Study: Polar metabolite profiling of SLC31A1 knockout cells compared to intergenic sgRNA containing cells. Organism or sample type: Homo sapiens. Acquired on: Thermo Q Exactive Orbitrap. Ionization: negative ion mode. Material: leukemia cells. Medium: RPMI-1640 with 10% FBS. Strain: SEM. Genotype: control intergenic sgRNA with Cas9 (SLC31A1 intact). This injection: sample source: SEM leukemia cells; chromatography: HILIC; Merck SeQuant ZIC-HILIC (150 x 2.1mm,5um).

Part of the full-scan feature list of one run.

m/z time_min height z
94.981 0.09 3.6e6 -
94.981 0.17 3.6e6 -
245.971 0.72 1.9e6 1
166.054 1.29 1.6e6 -
885.556 1.53 5.9e6 1
788.551 1.53 3.8e6 1
654.304 1.55 6.5e6 1
484.305 1.55 2.3e6 1
312.291 1.57 2.9e6 1
284.260 1.57 2.5e6 1
766.546 1.59 1.6e6 1
846.593 1.61 2.6e6 -
325.184 1.62 4.5e7 1
339.200 1.62 1.0e7 1
374.245 1.64 5.0e6 1
311.169 1.66 6.9e7 1
283.264 1.66 1.5e7 1
336.327 1.66 4.2e6 1
820.575 1.66 3.9e6 1
848.608 1.66 1.9e6 -
281.249 1.66 1.8e6 -
792.544 1.66 1.6e6 1
265.148 1.66 1.5e6 1
847.597 1.66 1.5e6 -
297.153 1.68 3.7e7 1
309.153 1.70 1.8e6 1
798.254 1.70 1.7e6 1
255.233 1.72 2.4e7 1
735.175 1.72 1.1e7 1
721.160 1.72 7.5e6 1
364.986 1.72 6.2e6 1
749.194 1.72 5.5e6 1
276.987 1.72 3.6e6 1
379.032 1.72 2.7e6 -
379.027 1.72 1.9e6 -
226.018 1.74 1.4e8 1
333.014 1.74 6.1e7 1
350.975 1.74 2.6e7 1
242.013 1.74 2.6e7 1
332.006 1.74 1.1e7 -
347.035 1.74 4.9e6 -
265.029 1.74 4.6e6 -
260.992 1.74 3.3e6 1
224.002 1.74 2.1e6 -
259.984 1.74 1.7e6 -
123.999 1.74 1.6e6 -
379.007 1.76 4.0e8 1
422.996 1.76 3.3e8 1
153.997 1.76 1.0e8 1
306.985 1.76 4.3e7 1
349.009 1.76 7.1e6 1
454.968 1.76 5.9e6 1
152.989 1.76 5.5e6 1
169.992 1.76 3.8e6 -
275.979 1.76 3.5e6 -
180.013 1.76 3.3e6 1
847.007 1.78 4.8e7 1
94.114 1.78 2.2e6 -
408.980 1.78 2.2e6 1
420.033 1.80 1.7e6 1
94.980 1.82 4.0e6 -
293.176 1.82 2.9e6 1
547.962 1.89 2.8e7 1
171.139 1.89 1.5e6 -
157.123 1.93 4.9e6 1
94.981 1.93 4.4e6 -
192.049 1.99 8.7e6 1
333.092 1.99 5.0e6 1
143.108 1.99 2.6e6 1
289.102 1.99 2.1e6 1
212.012 2.01 1.8e6 1
242.176 2.08 4.5e6 1
129.092 2.14 3.0e6 1
457.053 2.14 2.2e6 1
646.988 2.20 2.9e6 1
153.023 2.22 4.9e6 1
115.076 2.26 4.2e6 1
129.056 2.26 2.0e6 1
199.976 2.28 2.3e6 -
141.983 2.30 2.0e6 1
155.986 2.33 1.4e7 1
161.036 2.33 4.4e6 1
120.999 2.57 1.5e7 -
161.989 2.57 5.7e6 -
161.989 2.66 6.0e6 -
94.980 2.68 4.8e6 -
126.012 2.76 1.8e6 -
261.937 2.76 1.7e6 1
170.001 2.78 1.1e7 1
120.999 2.82 1.9e7 -
122.007 2.82 5.6e6 -
194.011 2.82 4.0e6 -
124.994 2.82 1.5e6 -
148.994 2.84 1.2e8 1
222.982 2.84 7.5e7 1
164.989 2.84 3.1e7 1
150.002 2.84 1.0e7 1
161.989 2.84 6.9e6 -
220.019 2.84 3.8e6 -
120.009 2.84 1.8e6 1
178.992 2.86 2.1e8 1
446.971 2.86 8.2e7 1
169.992 2.86 2.7e7 -
138.020 2.86 7.8e6 -
195.004 2.86 2.5e6 -
193.008 2.88 4.5e7 -
147.020 2.88 1.1e7 -
468.953 2.88 2.6e6 -
136.994 2.90 6.6e6 -
94.980 2.90 4.7e6 -
135.986 2.90 2.6e6 -
161.989 2.92 6.6e6 -
490.881 2.97 1.7e6 -
227.020 2.99 2.1e6 1
94.980 3.03 4.6e6 -
161.989 3.17 6.6e6 1
111.009 3.17 2.8e6 -
111.009 3.23 4.6e6 1
94.980 3.29 4.7e6 -
458.909 3.42 5.7e7 1
94.980 3.44 5.0e6 -
124.991 3.46 9.1e6 1
110.991 3.46 4.0e6 -
410.960 3.48 2.6e6 1
120.999 3.50 1.6e7 -
138.986 3.50 2.1e6 -
126.968 3.59 9.9e6 -
107.991 3.59 2.4e6 -
138.020 3.63 7.5e6 -
138.986 3.65 5.2e6 -
135.986 3.65 3.7e6 -
126.968 3.69 1.5e7 -
151.963 3.71 1.6e6 -
138.020 3.73 7.5e6 -
124.994 3.73 5.6e6 -
129.019 3.73 1.9e6 -
152.971 3.75 2.4e6 -
261.958 3.77 2.1e6 1
147.020 3.79 8.6e6 -
854.888 3.79 7.3e6 1
430.927 3.79 2.8e6 -
200.956 3.80 1.7e6 -
426.937 3.82 5.3e8 1
292.964 3.82 3.4e7 -
338.958 3.82 3.1e7 -
142.963 3.82 1.1e7 1
340.953 3.82 4.4e6 1
153.007 3.84 2.7e6 -
126.968 3.88 2.0e7 -
382.947 3.88 5.7e6 -
294.960 3.88 4.9e6 -
291.956 3.88 4.2e6 -
136.004 3.88 4.2e6 -
184.961 3.90 8.0e7 1
154.963 3.90 4.3e7 1
293.968 3.90 4.2e6 -
228.951 3.92 1.4e7 -
289.953 3.92 5.8e6 -
170.958 3.92 5.8e6 -
426.967 3.92 3.5e6 -
339.961 3.94 4.7e6 1
139.989 3.94 2.8e6 -
82.996 3.96 2.7e6 -
824.911 3.98 3.7e6 -
426.961 3.98 2.7e6 -
114.968 4.00 3.5e6 -
144.959 4.00 1.6e6 -
123.009 4.02 6.3e6 -
139.989 4.02 5.5e6 -
153.992 4.02 5.4e6 -
822.914 4.05 1.2e7 1
128.964 4.05 1.8e6 -
618.957 4.07 4.2e6 -
229.959 4.09 4.8e6 -
123.999 4.09 3.7e6 -
106.996 4.09 2.4e6 -
87.996 4.09 1.9e6 -
230.947 4.09 1.7e6 -
153.993 4.11 6.3e6 -
153.988 4.11 2.0e6 -
825.914 4.11 1.6e6 -
110.991 4.15 5.3e7 -
94.996 4.15 2.2e6 -
258.089 4.17 4.7e6 -
394.748 4.17 1.9e6 -
87.996 4.19 3.2e6 -
106.996 4.19 3.0e6 -
110.991 4.23 6.4e7 -
619.959 4.23 1.5e6 -
87.885 4.25 1.2e7 -
123.994 4.25 3.3e6 -
154.003 4.25 1.8e6 -
138.968 4.28 2.0e6 -
169.992 4.30 9.2e7 -
394.944 4.30 1.2e7 -
258.094 4.30 6.0e6 -
257.866 4.30 3.6e6 -
257.959 4.32 3.2e6 -
147.015 4.32 1.5e6 -
138.980 4.36 2.5e6 -
87.996 4.38 5.0e6 -
257.939 4.38 2.0e6 -
277.944 4.42 1.2e7 -
153.992 4.42 9.5e6 -
153.992 4.42 9.1e6 -
138.989 4.44 6.2e6 -
257.874 4.44 5.9e6 -
790.866 4.44 3.1e6 -
247.977 4.44 1.7e6 -
258.027 4.44 1.6e6 -
110.991 4.46 6.8e7 -
243.990 4.46 2.9e6 -
258.007 4.46 2.8e6 -
138.980 4.46 2.7e6 -
192.979 4.46 1.8e6 -
230.995 4.46 1.8e6 -
205.991 4.46 1.6e6 -
106.996 4.48 5.8e6 -
306.962 4.49 2.1e6 -
111.009 4.49 1.6e6 -
122.991 4.51 4.7e7 1
207.982 4.51 3.7e6 -
139.029 4.51 1.8e6 -
202.995 4.53 1.8e6 -
310.977 4.53 1.8e6 -
233.977 4.55 3.0e6 -
141.985 4.55 1.7e6 -
394.749 4.57 4.1e6 -
202.987 4.57 4.0e6 -
198.986 4.57 1.9e6 -
140.051 4.57 1.9e6 -
151.994 4.57 1.7e6 -
257.868 4.59 7.6e6 -
112.987 4.59 5.2e6 -
134.007 4.59 4.3e6 -
189.979 4.59 2.9e6 -
350.964 4.59 2.2e6 -
110.993 4.59 2.0e6 -
257.955 4.61 4.1e6 -
258.012 4.61 2.5e6 -
88.107 4.61 2.4e6 -
205.982 4.61 1.9e6 -
220.974 4.61 1.5e6 -
107.991 4.63 7.5e6 -
138.992 4.65 3.2e6 -
154.048 4.65 1.5e6 -
152.984 4.67 2.6e6 -
200.983 4.67 2.6e6 -
154.993 4.67 1.9e6 -
176.018 4.67 1.8e6 -
217.974 4.67 1.7e6 -
303.974 4.69 5.3e7 1
225.997 4.69 4.7e6 -
257.959 4.69 4.5e6 -
261.989 4.69 2.0e6 -
147.015 4.69 2.0e6 -
197.481 4.69 1.8e6 -
257.935 4.69 1.5e6 -
218.975 4.69 1.5e6 -
87.885 4.71 2.3e7 -
172.023 4.71 1.1e7 -
208.974 4.71 2.6e6 -
241.974 4.71 2.2e6 -
228.008 4.71 2.2e6 -
275.012 4.71 2.0e6 -
229.998 4.71 1.9e6 -
202.014 4.71 1.5e6 -
258.977 4.72 7.1e6 -
88.106 4.72 2.8e6 -
198.014 4.72 2.0e6 -
108.003 4.72 1.8e6 -
214.987 4.74 4.7e6 -
139.023 4.74 2.8e6 -
277.996 4.76 5.0e6 -
226.009 4.76 4.9e6 -
201.021 4.76 4.0e6 -
258.008 4.76 2.8e6 -
178.987 4.76 2.4e6 -
242.982 4.78 2.4e7 -
257.963 4.78 8.9e6 -
394.930 4.78 7.0e6 -
123.986 4.78 3.9e6 -
214.995 4.78 3.5e6 -
231.990 4.80 3.0e7 -
171.988 4.80 7.3e6 -
201.002 4.80 6.0e6 -
177.979 4.80 5.3e6 -
234.969 4.80 4.3e6 -
138.980 4.80 2.9e6 -
233.977 4.80 2.9e6 -
87.885 4.82 2.6e7 -
154.996 4.82 3.8e6 -
260.969 4.82 3.6e6 -
234.985 4.82 3.5e6 -
258.089 4.84 8.0e6 -
151.981 4.84 7.8e6 -
258.004 4.84 5.0e6 -
395.007 4.84 4.1e6 -
307.128 4.84 2.1e6 -
200.984 4.84 2.1e6 -
213.987 4.84 1.9e6 -
228.997 4.86 4.0e6 -
153.988 4.86 3.4e6 -
123.994 4.88 4.3e6 -
212.018 4.88 2.8e6 -
192.979 4.88 2.0e6 -
257.967 4.90 2.2e7 -
196.979 4.90 1.7e7 -
306.967 4.90 7.7e6 -
226.009 4.90 4.3e6 -
236.968 4.90 2.1e6 -
205.982 4.90 2.0e6 -
110.991 4.92 7.4e7 -
216.979 4.92 1.6e7 -
258.000 4.92 8.9e6 -
275.972 4.92 7.6e6 -
139.989 4.94 2.9e7 -
261.981 4.94 2.5e7 -
227.005 4.94 2.0e7 -
198.990 4.94 1.2e7 -
398.967 4.94 8.3e6 -
189.992 4.94 6.8e6 -
395.169 4.94 6.2e6 -
176.984 4.94 3.0e6 -
218.990 4.94 2.6e6 -
310.977 4.94 2.2e6 -
215.987 4.94 1.9e6 -
126.968 4.94 1.7e6 -
259.977 4.95 2.9e8 -
152.989 4.95 1.7e8 -
350.975 4.95 1.4e8 -
275.979 4.95 5.8e7 -
260.987 4.95 2.9e7 -
231.982 4.95 2.3e7 -
245.981 4.95 2.2e7 -
352.971 4.95 1.4e7 -
204.979 4.95 1.2e7 -
228.979 4.95 9.0e6 -
258.099 4.95 3.2e6 -
138.980 4.95 3.1e6 -
219.982 4.95 2.3e6 -
194.011 4.95 2.0e6 -
138.942 4.95 1.9e6 -
124.994 4.97 1.2e7 -
199.982 4.97 6.9e6 -
111.994 4.97 5.9e6 -
306.843 4.97 2.1e6 -
156.996 4.97 1.6e6 -
273.976 4.99 6.5e7 -
87.884 4.99 9.6e6 -
155.976 4.99 3.5e6 -
135.986 5.01 9.5e6 -
140.990 5.01 2.2e6 -
177.002 5.01 1.5e6 -
260.980 5.03 3.7e7 -
206.990 5.03 4.9e6 -
205.974 5.03 3.7e6 -
197.987 5.05 1.3e8 -
122.991 5.05 5.0e7 -
138.020 5.05 3.4e7 -
199.010 5.05 2.2e7 -
140.982 5.05 2.1e7 -
168.984 5.05 1.6e7 -
217.987 5.05 1.5e7 -
308.990 5.05 1.1e7 -
154.985 5.05 9.7e6 -
301.011 5.05 7.9e6 -
232.993 5.05 4.1e6 -
247.977 5.05 2.8e6 -
156.001 5.05 2.6e6 -
136.994 5.05 1.5e6 -
257.981 5.07 3.2e9 1
169.992 5.07 1.3e8 1
260.992 5.07 5.0e7 1
233.981 5.07 3.1e7 -
200.018 5.07 2.8e7 -
351.979 5.07 2.2e7 -
213.992 5.07 2.2e7 -
256.974 5.07 5.6e6 -
154.996 5.07 4.8e6 -
184.023 5.07 3.4e6 -
246.985 5.07 3.3e6 -
202.013 5.07 2.7e6 -
205.987 5.09 3.2e7 -
394.986 5.09 1.6e7 -
201.992 5.09 1.0e7 -
212.984 5.09 8.5e6 -
175.010 5.09 8.1e6 -
215.995 5.09 6.9e6 -
261.974 5.09 5.4e6 -
307.000 5.09 4.8e6 -
94.996 5.09 3.9e6 -
235.977 5.09 3.4e6 -
162.002 5.11 7.2e6 -
257.874 5.11 6.6e6 -
257.871 5.13 9.4e6 -
151.981 5.13 9.1e6 -
278.983 5.13 6.4e6 -
164.018 5.13 3.8e6 -
174.002 5.13 3.8e6 -
